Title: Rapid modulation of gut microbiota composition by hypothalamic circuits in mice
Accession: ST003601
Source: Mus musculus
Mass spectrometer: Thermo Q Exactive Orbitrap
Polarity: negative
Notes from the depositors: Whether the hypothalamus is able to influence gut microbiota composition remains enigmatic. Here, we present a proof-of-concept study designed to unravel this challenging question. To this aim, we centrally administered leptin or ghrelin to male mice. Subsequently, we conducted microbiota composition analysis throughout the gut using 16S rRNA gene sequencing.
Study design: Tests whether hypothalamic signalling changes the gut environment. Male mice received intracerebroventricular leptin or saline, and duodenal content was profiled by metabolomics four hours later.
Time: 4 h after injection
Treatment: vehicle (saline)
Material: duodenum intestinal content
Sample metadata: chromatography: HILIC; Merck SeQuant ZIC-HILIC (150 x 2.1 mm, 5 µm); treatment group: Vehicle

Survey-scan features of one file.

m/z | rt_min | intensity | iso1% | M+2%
243.0097 | 24.26 | 5.1e4 | - | -
84.9437 | 24.26 | 4.7e4 | - | -
173.0941 | 24.26 | 4.3e4 | - | -
160.0624 | 24.26 | 3.7e4 | - | -
255.9220 | 24.26 | 3.7e4 | - | -
437.2912 | 24.26 | 3.3e4 | - | -
265.8508 | 24.26 | 3.1e4 | - | -
345.8940 | 24.26 | 2.9e4 | - | -
73.0296 | 24.26 | 2.8e4 | - | -
82.9466 | 24.31 | 4.1e4 | - | -
327.2331 | 24.42 | 5.4e4 | - | -
91.0277 | 24.47 | 4.2e5 | - | -
187.8721 | 24.47 | 7.2e4 | - | -
265.9503 | 24.47 | 6.4e4 | - | -
275.9059 | 24.53 | 7.5e4 | - | -
210.9321 | 24.53 | 3.8e4 | - | -
96.0100 | 24.58 | 4.9e4 | - | -
780.4728 | 24.58 | 4.5e4 | - | -
170.8342 | 24.63 | 2.4e5 | - | -
168.8372 | 24.63 | 1.8e5 | - | -
303.0834 | 24.63 | 1.5e5 | - | -
98.0256 | 24.63 | 6.5e4 | - | -
195.8559 | 24.69 | 1.1e5 | - | -
130.9934 | 24.69 | 4.0e4 | - | -
115.0162 | 24.69 | 3.2e4 | - | -
129.0319 | 24.74 | 4.9e4 | - | -
118.0240 | 24.74 | 3.2e4 | - | -
197.8086 | 24.80 | 2.0e5 | - | -
174.8297 | 24.80 | 5.7e4 | - | -
177.0413 | 24.80 | 5.4e4 | - | -
91.0277 | 24.85 | 4.4e5 | - | -
197.8528 | 24.85 | 1.6e5 | - | -
92.0107 | 24.85 | 9.3e4 | - | -
138.8614 | 24.85 | 4.6e4 | - | -
201.8486 | 24.85 | 3.5e4 | - | -
171.9482 | 24.85 | 3.5e4 | - | -
182.9808 | 24.90 | 1.1e5 | - | -
90.9649 | 24.90 | 3.2e4 | - | -
68.9958 | 24.96 | 4.4e5 | - | -
90.9808 | 24.96 | 4.0e5 | - | -
146.9610 | 24.96 | 6.5e4 | - | -
293.2116 | 24.96 | 2.4e4 | - | -
172.8309 | 25.01 | 1.4e5 | - | -
235.9264 | 25.01 | 5.6e4 | - | -
148.9812 | 25.01 | 5.0e4 | - | -
159.9874 | 25.01 | 4.9e4 | - | -
188.8586 | 25.01 | 4.5e4 | - | -
292.8961 | 25.01 | 4.4e4 | - | -
299.9309 | 25.01 | 3.9e4 | - | -
215.8764 | 25.01 | 3.6e4 | - | -
153.0316 | 25.01 | 3.3e4 | - | -
214.8916 | 25.07 | 5.9e4 | - | -
272.9118 | 25.07 | 5.2e4 | - | -
183.0051 | 25.07 | 4.4e4 | - | -
214.9541 | 25.07 | 4.1e4 | - | -
90.9808 | 25.12 | 4.1e5 | - | -
189.8707 | 25.12 | 5.3e4 | - | -
151.0623 | 25.12 | 3.9e4 | - | -
134.0009 | 25.12 | 3.3e4 | - | -
221.8427 | 25.12 | 2.9e4 | - | -
107.9951 | 25.17 | 8.1e4 | - | -
178.9213 | 25.17 | 5.1e4 | - | -
343.8938 | 25.17 | 4.7e4 | - | -
163.9301 | 25.17 | 4.2e4 | - | -
173.0942 | 25.17 | 4.1e4 | - | -
157.9717 | 25.17 | 2.6e4 | - | -
90.9818 | 25.23 | 3.6e5 | - | -
136.8957 | 25.23 | 5.9e4 | - | -
153.9011 | 25.23 | 4.4e4 | - | -
91.0108 | 25.28 | 2.2e5 | - | -
255.9219 | 25.28 | 3.8e4 | - | -
467.3013 | 25.33 | 6.0e4 | - | -
82.9466 | 25.33 | 5.0e4 | - | -
240.9111 | 25.39 | 1.1e5 | - | -
91.0270 | 25.44 | 2.6e5 | - | -
215.8812 | 25.44 | 2.0e5 | - | -
188.8955 | 25.44 | 1.5e5 | - | -
187.8705 | 25.44 | 9.3e4 | - | -
213.9173 | 25.44 | 6.4e4 | - | -
209.9496 | 25.49 | 1.3e5 | - | -
90.9946 | 25.49 | 1.1e5 | - | -
143.0724 | 25.49 | 4.1e4 | - | -
163.8739 | 25.60 | 1.4e5 | - | -
240.9023 | 25.60 | 1.0e5 | - | -
221.8429 | 25.60 | 5.5e4 | - | -
212.8649 | 25.60 | 5.3e4 | - | -
183.0002 | 25.60 | 5.2e4 | - | -
228.0648 | 25.60 | 5.1e4 | - | -
184.9029 | 25.60 | 4.3e4 | - | -
335.8913 | 25.60 | 3.8e4 | - | -
257.9187 | 25.60 | 3.0e4 | - | -
96.9610 | 25.65 | 7.2e4 | - | -
61.9899 | 25.65 | 5.1e4 | - | -
304.2363 | 25.65 | 3.2e4 | - | -
73.9707 | 25.65 | 3.1e4 | - | -
207.9192 | 25.71 | 2.1e5 | - | -
94.9726 | 25.71 | 9.4e4 | - | -
199.8875 | 25.71 | 7.9e4 | - | -
267.8476 | 25.71 | 3.9e4 | - | -
282.9407 | 25.71 | 3.8e4 | - | -
